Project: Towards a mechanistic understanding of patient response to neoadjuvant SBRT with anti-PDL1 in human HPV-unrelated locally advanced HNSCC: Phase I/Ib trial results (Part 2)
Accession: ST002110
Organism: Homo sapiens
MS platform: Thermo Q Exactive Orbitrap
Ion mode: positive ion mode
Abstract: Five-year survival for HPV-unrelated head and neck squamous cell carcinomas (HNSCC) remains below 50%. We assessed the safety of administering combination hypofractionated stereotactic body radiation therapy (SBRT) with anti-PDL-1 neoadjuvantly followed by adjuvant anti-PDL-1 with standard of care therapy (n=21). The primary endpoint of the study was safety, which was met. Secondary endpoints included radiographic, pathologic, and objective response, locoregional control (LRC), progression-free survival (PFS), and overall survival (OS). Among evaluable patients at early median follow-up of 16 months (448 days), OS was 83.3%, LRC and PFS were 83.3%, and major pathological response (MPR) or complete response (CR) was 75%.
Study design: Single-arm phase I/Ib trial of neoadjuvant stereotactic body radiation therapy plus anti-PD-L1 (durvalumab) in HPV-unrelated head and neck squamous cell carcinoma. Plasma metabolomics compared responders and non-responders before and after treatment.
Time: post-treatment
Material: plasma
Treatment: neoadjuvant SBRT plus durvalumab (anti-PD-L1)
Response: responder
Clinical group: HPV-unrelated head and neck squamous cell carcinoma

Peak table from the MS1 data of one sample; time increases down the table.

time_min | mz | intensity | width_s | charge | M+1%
0.71 | 746.828 | 7.8e4 | 1 | - | -
0.71 | 717.700 | 7.3e4 | 6 | - | -
0.71 | 377.970 | 7.1e4 | 1 | - | -
0.71 | 185.129 | 3.5e4 | 4 | - | -
0.72 | 677.785 | 3.3e5 | 4 | - | -
0.72 | 367.892 | 2.6e5 | 4 | - | -
0.72 | 539.868 | 2.0e5 | 3 | - | -
0.72 | 239.148 | 1.5e5 | 4 | - | -
0.72 | 816.821 | 1.3e5 | 2 | - | -
0.72 | 417.061 | 9.6e4 | 1 | - | -
0.72 | 866.738 | 8.2e4 | 2 | - | -
0.72 | 243.099 | 7.2e4 | 3 | - | -
0.72 | 739.791 | 6.8e4 | 1 | - | -
0.72 | 370.123 | 6.0e4 | 2 | - | -
0.72 | 111.522 | 5.2e4 | 2 | - | -
0.72 | 377.876 | 4.6e4 | 4 | - | -
0.72 | 187.126 | 4.5e4 | 49 | - | -
0.72 | 80.948 | 3.3e5 | 2 | - | -
0.72 | 84.057 | 1.3e5 | 7 | - | -
0.72 | 82.945 | 1.2e5 | 2 | - | -
0.72 | 359.903 | 1.0e5 | 2 | - | -
0.72 | 716.699 | 9.3e4 | 2 | - | -
0.72 | 444.852 | 7.1e4 | 5 | - | -
0.72 | 244.079 | 6.9e4 | 2 | - | -
0.72 | 522.841 | 6.2e4 | 2 | - | -
0.72 | 292.913 | 4.9e4 | 4 | - | -
0.72 | 394.081 | 4.3e4 | 1 | - | -
0.73 | 399.856 | 3.8e4 | 1 | - | -
0.73 | 148.039 | 1.8e5 | 4 | - | -
0.73 | 673.812 | 1.8e5 | 3 | - | -
0.73 | 487.871 | 1.5e5 | 4 | - | -
0.73 | 171.099 | 1.4e5 | 66 | - | -
0.73 | 377.377 | 1.3e5 | 4 | - | -
0.73 | 167.047 | 1.1e5 | 3 | - | -
0.73 | 633.751 | 1.1e5 | 3 | - | -
0.73 | 375.878 | 6.9e4 | 4 | - | -
0.73 | 188.058 | 6.3e4 | 3 | - | -
0.73 | 541.863 | 6.2e4 | 2 | - | -
0.73 | 468.853 | 5.7e4 | 3 | - | -
0.73 | 130.065 | 3.8e4 | 3 | - | -
0.73 | 137.071 | 3.3e4 | 2 | - | -
0.74 | 655.802 | 4.5e5 | 3 | 1 | 14
0.74 | 712.752 | 3.4e5 | 6 | 1 | 17
0.74 | 657.818 | 2.3e5 | 3 | 1 | 23
0.74 | 189.066 | 2.2e5 | 3 | - | -
0.74 | 219.040 | 1.9e5 | 3 | - | -
0.74 | 272.951 | 1.6e5 | 3 | - | -
0.74 | 342.957 | 1.6e5 | 3 | - | -
0.74 | 187.050 | 1.5e5 | 2 | - | -
0.74 | 317.948 | 1.3e5 | 3 | - | -
0.74 | 401.994 | 9.5e4 | 3 | - | -
0.74 | 426.843 | 9.4e4 | 3 | - | -
0.74 | 159.055 | 7.7e4 | 3 | - | -
0.74 | 300.201 | 7.7e4 | 4 | - | -
0.74 | 678.786 | 7.3e4 | 2 | - | -
0.74 | 148.063 | 6.1e4 | 3 | - | -
0.74 | 300.946 | 5.7e4 | 3 | - | -
0.74 | 313.426 | 5.7e4 | 4 | - | -
0.74 | 102.535 | 5.6e4 | 2 | - | -
0.74 | 146.047 | 5.5e4 | 2 | - | -
0.74 | 391.143 | 5.1e4 | 2 | - | -
0.74 | 114.037 | 5.0e4 | 3 | - | -
0.74 | 687.862 | 4.5e4 | 3 | - | -
0.74 | 81.045 | 4.5e4 | 5 | - | -
0.74 | 388.405 | 4.3e4 | 3 | - | -
0.74 | 219.076 | 4.0e4 | 2 | - | -
0.74 | 445.861 | 3.4e4 | 2 | - | -
0.74 | 214.029 | 2.9e4 | 5 | - | -
0.74 | 127.075 | 2.5e4 | 3 | - | -
0.74 | 319.941 | 5.2e4 | 3 | - | -
0.74 | 486.864 | 4.7e4 | 3 | - | -
0.74 | 161.046 | 3.6e4 | 1 | - | -
0.75 | 191.081 | 5.5e4 | 3 | - | -
0.75 | 305.095 | 4.7e4 | 3 | - | -
0.75 | 189.069 | 3.4e4 | 1 | - | -
0.75 | 211.070 | 3.2e4 | 2 | - | -
0.75 | 699.226 | 7.4e4 | 4 | - | -
0.75 | 432.364 | 5.1e4 | 2 | - | -
0.75 | 234.053 | 3.6e4 | 2 | - | -
0.75 | 186.185 | 3.0e4 | 3 | - | -
0.75 | 165.066 | 2.5e4 | 2 | - | -
0.76 | 403.850 | 5.2e4 | 3 | - | -
0.76 | 748.697 | 4.7e4 | 5 | - | -
0.76 | 85.078 | 4.6e4 | 7 | - | -
0.76 | 213.982 | 4.5e4 | 8 | - | -
0.76 | 176.952 | 4.5e4 | 5 | - | -
0.76 | 211.131 | 4.4e4 | 6 | - | -
0.76 | 565.127 | 3.9e4 | 3 | - | -
0.76 | 227.200 | 3.3e4 | 2 | - | -
0.76 | 85.762 | 2.8e4 | 2 | - | -
0.76 | 111.039 | 2.5e5 | 7 | - | -
0.76 | 175.955 | 2.2e5 | 7 | - | -
0.76 | 97.076 | 1.3e5 | 10 | - | -
0.76 | 169.006 | 1.3e5 | 6 | - | -
0.76 | 81.520 | 1.0e5 | 5 | - | -
0.76 | 70.065 | 1.0e5 | 3 | - | -
0.76 | 75.080 | 7.4e4 | 6 | - | -
0.76 | 586.106 | 6.4e4 | 2 | - | -
0.76 | 215.983 | 4.9e4 | 7 | - | -
0.76 | 142.086 | 4.8e4 | 18 | - | -
0.76 | 94.545 | 4.5e4 | 4 | - | -
0.76 | 112.519 | 4.3e4 | 4 | - | -
0.76 | 128.071 | 4.3e4 | 6 | - | -
0.77 | 167.013 | 1.9e5 | 6 | - | -
0.77 | 139.018 | 1.8e5 | 7 | - | -
0.77 | 172.956 | 1.5e5 | 8 | - | -
0.77 | 172.004 | 1.1e5 | 7 | - | -
0.77 | 174.957 | 8.7e4 | 5 | - | -
0.77 | 281.008 | 7.8e4 | 8 | - | -
0.77 | 183.020 | 5.6e4 | 5 | - | -
0.77 | 174.953 | 4.6e4 | 6 | - | -
0.77 | 852.773 | 4.5e4 | 2 | - | -
0.77 | 164.067 | 3.5e4 | 7 | - | -
0.77 | 895.690 | 3.4e4 | 3 | - | -
0.78 | 216.981 | 2.2e5 | 5 | - | -
0.78 | 258.980 | 1.7e5 | 2 | - | -
0.78 | 272.007 | 1.1e5 | 6 | - | -
0.78 | 322.949 | 8.6e4 | 5 | - | -
0.78 | 313.034 | 8.3e4 | 4 | - | -
0.78 | 218.978 | 7.6e4 | 3 | - | -
0.78 | 295.024 | 5.7e4 | 7 | - | -
0.78 | 142.948 | 5.0e4 | 1 | - | -
0.78 | 196.016 | 4.2e4 | 6 | - | -
0.78 | 240.008 | 4.1e4 | 8 | - | -
0.78 | 153.033 | 3.3e4 | 2 | - | -
0.78 | 127.979 | 8.6e4 | 10 | - | -
0.78 | 249.018 | 6.3e4 | 3 | - | -
0.78 | 132.957 | 5.0e4 | 8 | - | -
0.78 | 132.987 | 4.6e4 | 2 | - | -
0.78 | 229.155 | 4.3e4 | 1 | - | -
0.78 | 91.505 | 4.3e4 | 9 | - | -
0.78 | 599.058 | 4.1e4 | 4 | - | -
0.78 | 138.995 | 3.2e4 | 5 | - | -
0.78 | 324.946 | 2.9e4 | 2 | - | -
0.79 | 111.008 | 2.9e5 | 2 | - | -
0.79 | 252.972 | 2.7e5 | 3 | - | -
0.79 | 451.006 | 2.5e5 | 4 | 1 | 14
0.79 | 262.997 | 2.4e5 | 16 | - | -
0.79 | 643.034 | 2.3e5 | 2 | 1 | 18
0.79 | 133.032 | 1.6e5 | 2 | - | -
0.79 | 621.052 | 1.4e5 | 3 | - | -
0.79 | 462.962 | 1.4e5 | 4 | - | -
0.79 | 281.922 | 9.8e4 | 7 | - | -
0.79 | 431.000 | 8.8e4 | 4 | - | -
0.79 | 863.721 | 8.3e4 | 5 | 1 | 53
0.79 | 278.024 | 7.4e4 | 2 | - | -
0.79 | 109.521 | 6.1e4 | 8 | - | -
0.79 | 129.102 | 5.9e4 | 5 | - | -
0.79 | 154.969 | 5.4e4 | 3 | - | -
0.79 | 527.002 | 5.2e4 | 1 | - | -
0.79 | 276.986 | 4.9e4 | 7 | - | -
0.79 | 283.919 | 4.7e4 | 4 | - | -
0.79 | 231.993 | 4.5e4 | 4 | - | -
0.79 | 518.892 | 4.2e4 | 8 | - | -
0.79 | 665.016 | 4.1e4 | 2 | - | -
0.79 | 99.959 | 4.0e4 | 4 | - | -
0.79 | 497.927 | 4.0e4 | 4 | - | -
0.79 | 282.930 | 3.9e4 | 5 | - | -
0.79 | 672.830 | 3.9e4 | 5 | - | -
0.79 | 318.013 | 3.7e4 | 2 | - | -
0.79 | 198.097 | 3.3e4 | 5 | - | -
0.79 | 101.023 | 3.2e4 | 3 | - | -
0.79 | 117.102 | 2.7e5 | 5 | - | -
0.79 | 331.006 | 2.5e5 | 16 | - | -
0.79 | 763.828 | 2.4e5 | 2 | - | -
0.79 | 687.829 | 2.3e5 | 7 | - | -
0.79 | 463.960 | 2.1e5 | 4 | - | -
0.79 | 423.007 | 1.8e5 | 4 | - | -
0.79 | 495.930 | 1.4e5 | 3 | - | -
0.79 | 165.055 | 1.4e5 | 2 | - | -
0.79 | 795.849 | 1.3e5 | 2 | - | -
0.79 | 157.021 | 1.3e5 | 10 | - | -
0.79 | 460.961 | 1.1e5 | 4 | - | -
0.79 | 689.845 | 9.6e4 | 8 | - | -
0.79 | 623.026 | 9.5e4 | 2 | - | -
0.79 | 654.988 | 9.5e4 | 4 | - | -
0.79 | 257.046 | 8.6e4 | 4 | - | -
0.79 | 108.023 | 8.3e4 | 6 | - | -
0.79 | 304.024 | 7.9e4 | 4 | - | -
0.79 | 177.951 | 7.4e4 | 7 | - | -
0.79 | 444.999 | 6.8e4 | 3 | - | -
0.79 | 637.017 | 6.5e4 | 3 | - | -
0.79 | 862.723 | 6.4e4 | 4 | - | -
0.79 | 169.058 | 5.9e4 | 3 | - | -
0.79 | 210.009 | 5.9e4 | 7 | - | -
0.79 | 652.988 | 5.9e4 | 3 | - | -
0.79 | 455.960 | 5.7e4 | 5 | - | -
0.79 | 256.030 | 5.5e4 | 6 | - | -
0.79 | 232.988 | 5.4e4 | 4 | - | -
0.79 | 656.987 | 5.0e4 | 7 | - | -
0.79 | 702.839 | 4.9e4 | 3 | - | -
0.79 | 143.118 | 4.2e4 | 4 | - | -
0.79 | 148.043 | 4.0e4 | 2 | - | -
0.79 | 860.720 | 3.9e4 | 3 | - | -
0.79 | 95.044 | 3.9e4 | 3 | - | -
0.79 | 163.116 | 3.9e4 | 3 | - | -
0.79 | 125.071 | 3.8e4 | 5 | - | -
0.79 | 186.034 | 3.7e4 | 5 | - | -
0.79 | 102.535 | 3.6e4 | 4 | - | -
0.79 | 297.056 | 3.1e4 | 3 | - | -
0.79 | 232.521 | 3.1e4 | 4 | - | -
0.80 | 94.045 | 2.9e5 | 5 | - | -
0.80 | 332.004 | 2.1e5 | 14 | - | -
0.80 | 122.547 | 1.2e5 | 2 | - | -
0.80 | 835.059 | 5.8e4 | 2 | - | -
0.80 | 132.048 | 5.0e4 | 9 | - | -
0.80 | 124.956 | 4.7e4 | 5 | - | -
0.80 | 112.520 | 4.6e4 | 4 | - | -
0.80 | 701.845 | 4.6e4 | 4 | - | -
0.80 | 133.097 | 4.4e4 | 10 | - | -
0.80 | 132.531 | 4.3e4 | 2 | - | -
0.80 | 719.855 | 4.1e4 | 4 | - | -
0.80 | 111.092 | 4.1e4 | 3 | - | -
0.80 | 152.995 | 4.1e4 | 6 | - | -
0.80 | 172.152 | 4.1e4 | 21 | - | -
0.80 | 145.513 | 3.7e4 | 3 | - | -
0.80 | 387.957 | 3.3e4 | 4 | - | -
0.80 | 128.118 | 2.9e4 | 3 | - | -
0.80 | 131.534 | 9.0e4 | 5 | - | -
0.80 | 264.964 | 5.5e4 | 5 | - | -
0.80 | 143.981 | 5.5e4 | 8 | - | -
0.80 | 140.082 | 5.4e4 | 15 | - | -
0.80 | 98.961 | 4.6e4 | 6 | - | -
0.80 | 140.991 | 3.7e4 | 5 | - | -
0.80 | 155.003 | 3.5e4 | 4 | - | -
0.80 | 408.032 | 3.1e4 | 3 | - | -
0.81 | 140.996 | 1.6e5 | 46 | - | -
0.81 | 106.086 | 1.4e5 | 4 | - | -
0.81 | 99.092 | 1.2e5 | 5 | - | -
0.81 | 89.071 | 8.4e4 | 7 | - | -
0.81 | 165.983 | 3.7e4 | 3 | - | -
0.81 | 101.107 | 3.2e4 | 2 | - | -
0.81 | 642.988 | 3.0e4 | 2 | - | -
0.81 | 76.076 | 4.5e5 | 5 | - | -
0.81 | 450.959 | 1.6e5 | 8 | 1 | 19
0.81 | 181.014 | 1.2e5 | 7 | - | -
0.81 | 181.033 | 6.8e4 | 3 | - | -
0.81 | 342.029 | 6.2e4 | 5 | - | -
0.81 | 183.010 | 6.1e4 | 8 | - | -
0.81 | 388.955 | 5.5e4 | 8 | - | -
0.81 | 72.044 | 4.6e4 | 17 | - | -
0.81 | 190.050 | 3.1e4 | 3 | - | -
0.81 | 120.025 | 2.7e4 | 2 | - | -
0.82 | 134.039 | 1.5e5 | 5 | - | -
0.82 | 464.955 | 7.6e4 | 11 | - | -
0.82 | 90.091 | 5.9e4 | 7 | - | -
0.82 | 110.522 | 4.5e4 | 4 | - | -
0.82 | 277.972 | 4.3e4 | 6 | - | -
0.82 | 171.006 | 3.9e4 | 5 | - | -
0.82 | 183.029 | 3.5e4 | 3 | - | -
0.82 | 155.994 | 3.0e4 | 3 | - | -
0.83 | 98.096 | 5.2e4 | 26 | - | -
0.83 | 168.982 | 4.1e4 | 8 | - | -
0.83 | 167.017 | 2.9e4 | 3 | - | -
0.83 | 169.013 | 2.7e4 | 2 | - | -
0.83 | 315.079 | 1.3e5 | 7 | - | -
0.83 | 301.003 | 9.9e4 | 9 | - | -
0.83 | 319.014 | 9.0e4 | 9 | - | -
0.83 | 115.086 | 8.7e4 | 28 | - | -
0.83 | 180.034 | 7.1e4 | 4 | - | -
0.83 | 145.097 | 5.4e4 | 4 | - | -
0.83 | 130.978 | 4.9e4 | 7 | - | -
0.83 | 233.982 | 4.1e4 | 3 | - | -
0.83 | 150.996 | 3.4e4 | 5 | - | -
0.83 | 190.029 | 2.8e4 | 2 | - | -
0.83 | 107.019 | 2.5e4 | 2 | - | -
0.84 | 214.003 | 5.6e4 | 4 | - | -
0.84 | 159.013 | 4.7e4 | 5 | - | -
0.84 | 169.977 | 4.1e4 | 2 | - | -
0.84 | 96.515 | 3.9e4 | 4 | - | -
0.85 | 172.977 | 1.5e5 | 3 | - | -
0.85 | 100.967 | 4.3e4 | 6 | - | -
0.85 | 335.977 | 3.9e4 | 3 | - | -
0.85 | 144.997 | 3.7e4 | 2 | - | -
0.85 | 342.014 | 3.5e4 | 1 | - | -
0.85 | 237.955 | 3.3e4 | 2 | - | -
0.85 | 285.984 | 3.3e4 | 1 | - | -
0.85 | 347.928 | 3.1e4 | 4 | - | -
0.85 | 321.998 | 5.3e4 | 7 | - | -
0.85 | 224.128 | 3.9e4 | 18 | - | -
0.85 | 228.232 | 2.8e4 | 2 | - | -
0.86 | 473.948 | 1.4e5 | 11 | - | -
0.86 | 325.006 | 6.0e4 | 6 | - | -
0.86 | 539.955 | 5.7e4 | 5 | - | -
0.86 | 291.982 | 4.6e4 | 11 | - | -
0.86 | 183.101 | 4.4e4 | 7 | - | -
0.86 | 195.087 | 3.8e4 | 12 | - | -
0.86 | 536.955 | 3.5e4 | 4 | - | -
0.86 | 356.009 | 2.5e4 | 3 | - | -
0.87 | 510.861 | 2.2e5 | 5 | - | -
0.87 | 123.055 | 2.1e5 | 3 | - | -
0.87 | 116.107 | 1.7e5 | 6 | - | -
0.87 | 451.988 | 1.2e5 | 3 | - | -
0.87 | 88.112 | 1.2e5 | 2 | - | -
0.87 | 655.988 | 1.1e5 | 3 | - | -
0.87 | 235.071 | 9.9e4 | 4 | - | -
0.87 | 459.954 | 9.9e4 | 7 | - | -
0.87 | 134.117 | 9.2e4 | 5 | - | -
0.87 | 651.980 | 9.1e4 | 2 | - | -
0.87 | 673.849 | 7.5e4 | 3 | - | -
0.87 | 226.055 | 7.4e4 | 2 | - | -
0.87 | 702.888 | 7.2e4 | 4 | - | -
0.87 | 235.003 | 5.8e4 | 15 | - | -
0.87 | 538.957 | 5.3e4 | 3 | - | -
0.87 | 161.044 | 5.2e4 | 2 | - | -
0.87 | 154.518 | 4.7e4 | 10 | - | -
0.87 | 526.954 | 4.4e4 | 7 | - | -
0.87 | 839.051 | 4.4e4 | 2 | - | -
0.87 | 199.169 | 4.4e4 | 2 | - | -
0.87 | 304.983 | 3.9e4 | 7 | - | -
0.87 | 122.060 | 3.2e4 | 8 | - | -
0.87 | 534.941 | 3.1e4 | 2 | - | -
0.87 | 68.997 | 4.2e5 | 2 | - | -
0.87 | 308.021 | 3.4e5 | 2 | 2 | 21
0.87 | 763.827 | 3.4e5 | 2 | 1 | 17
0.87 | 615.034 | 3.3e5 | 2 | 1 | 23
0.87 | 133.032 | 2.9e5 | 2 | - | -
0.87 | 87.007 | 2.9e5 | 2 | - | -
0.87 | 211.058 | 2.7e5 | 3 | - | -
0.87 | 212.007 | 2.5e5 | 4 | 2 | 16
0.87 | 633.007 | 2.5e5 | 2 | - | -
0.87 | 143.034 | 2.4e5 | 2 | - | -
0.87 | 238.091 | 2.2e5 | 13 | - | -
0.87 | 328.983 | 2.2e5 | 7 | - | -
0.87 | 219.047 | 1.9e5 | 17 | - | -
0.87 | 125.023 | 1.9e5 | 2 | - | -
0.87 | 469.998 | 1.9e5 | 3 | 1 | 24
0.87 | 152.034 | 1.9e5 | 2 | - | -
0.87 | 180.029 | 1.7e5 | 2 | - | -
0.87 | 113.071 | 1.2e5 | 43 | - | -
0.87 | 415.964 | 1.1e5 | 7 | - | -
0.87 | 446.004 | 1.1e5 | 6 | - | -
0.87 | 229.155 | 1.1e5 | 2 | - | -
0.87 | 199.042 | 1.0e5 | 3 | - | -
0.87 | 599.057 | 8.8e4 | 3 | - | -
0.87 | 189.039 | 8.1e4 | 2 | - | -
0.87 | 354.011 | 8.1e4 | 4 | - | -
0.87 | 807.061 | 6.7e4 | 2 | - | -
0.87 | 535.949 | 5.9e4 | 5 | - | -
0.87 | 92.071 | 5.9e4 | 13 | - | -
0.87 | 349.017 | 5.7e4 | 24 | - | -
0.87 | 207.050 | 5.4e4 | 2 | - | -
0.87 | 119.034 | 5.3e4 | 2 | - | -
0.87 | 701.844 | 4.8e4 | 3 | - | -
0.87 | 546.067 | 4.6e4 | 3 | - | -
0.87 | 786.140 | 4.2e4 | 2 | - | -
0.87 | 220.994 | 3.9e4 | 6 | - | -
0.87 | 85.028 | 3.0e4 | 4 | - | -
0.88 | 165.055 | 4.3e5 | 2 | - | -
0.88 | 795.850 | 4.1e5 | 2 | 1 | 19
0.88 | 634.005 | 3.0e5 | 2 | 1 | 50
0.88 | 433.978 | 2.2e5 | 3 | 1 | 26
0.88 | 171.029 | 2.1e5 | 2 | - | -
0.88 | 488.879 | 2.0e5 | 8 | - | -
0.88 | 631.006 | 2.0e5 | 2 | - | -
0.88 | 123.044 | 1.8e5 | 2 | - | -
0.88 | 426.982 | 1.5e5 | 5 | - | -
0.88 | 305.967 | 1.4e5 | 8 | - | -
0.88 | 235.092 | 1.2e5 | 5 | - | -
0.88 | 385.061 | 1.1e5 | 1 | - | -
0.88 | 148.097 | 1.0e5 | 3 | - | -
0.88 | 152.070 | 6.9e4 | 3 | - | -
0.88 | 143.930 | 6.8e4 | 12 | - | -
0.88 | 119.049 | 6.6e4 | 2 | - | -
0.88 | 446.973 | 6.3e4 | 4 | - | -
0.88 | 96.044 | 6.2e4 | 5 | - | -
0.88 | 806.803 | 5.6e4 | 4 | - | -
0.88 | 179.093 | 5.3e4 | 14 | - | -
0.88 | 384.987 | 4.6e4 | 2 | - | -
0.88 | 529.041 | 4.4e4 | 4 | - | -
0.88 | 601.045 | 4.4e4 | 3 | - | -
0.88 | 295.974 | 3.4e4 | 8 | - | -
0.88 | 393.982 | 3.3e5 | 4 | 1 | 14
0.88 | 621.004 | 2.2e5 | 3 | 1 | 30
0.88 | 192.068 | 1.6e5 | 2 | - | -
0.88 | 427.981 | 1.4e5 | 5 | - | -
0.88 | 234.060 | 1.1e5 | 3 | - | -
0.88 | 629.998 | 1.0e5 | 2 | - | -
0.88 | 647.026 | 7.6e4 | 2 | - | -
0.88 | 232.521 | 7.6e4 | 2 | - | -
0.88 | 538.035 | 7.3e4 | 5 | - | -
0.88 | 132.065 | 5.7e4 | 3 | - | -
0.88 | 322.076 | 5.3e4 | 3 | - | -
0.88 | 196.091 | 5.1e4 | 17 | - | -
0.88 | 374.108 | 5.1e4 | 2 | - | -
0.88 | 245.980 | 4.9e4 | 7 | - | -
0.88 | 199.180 | 4.3e4 | 20 | - | -
0.88 | 123.080 | 3.0e4 | 4 | - | -
0.88 | 252.175 | 2.8e4 | 2 | - | -
0.89 | 369.351 | 6.0e4 | 11 | - | -
0.90 | 153.127 | 4.5e4 | 18 | - | -
0.90 | 221.493 | 3.1e4 | 2 | - | -
0.90 | 169.006 | 2.9e4 | 4 | - | -
0.90 | 196.993 | 7.2e4 | 8 | - | -
0.90 | 324.128 | 5.5e4 | 6 | - | -
0.90 | 102.066 | 3.2e4 | 4 | - | -
0.90 | 266.013 | 3.1e4 | 4 | - | -
0.90 | 169.097 | 3.1e4 | 8 | - | -
0.90 | 354.285 | 2.7e4 | 2 | - | -
0.91 | 291.975 | 2.2e5 | 15 | - | -
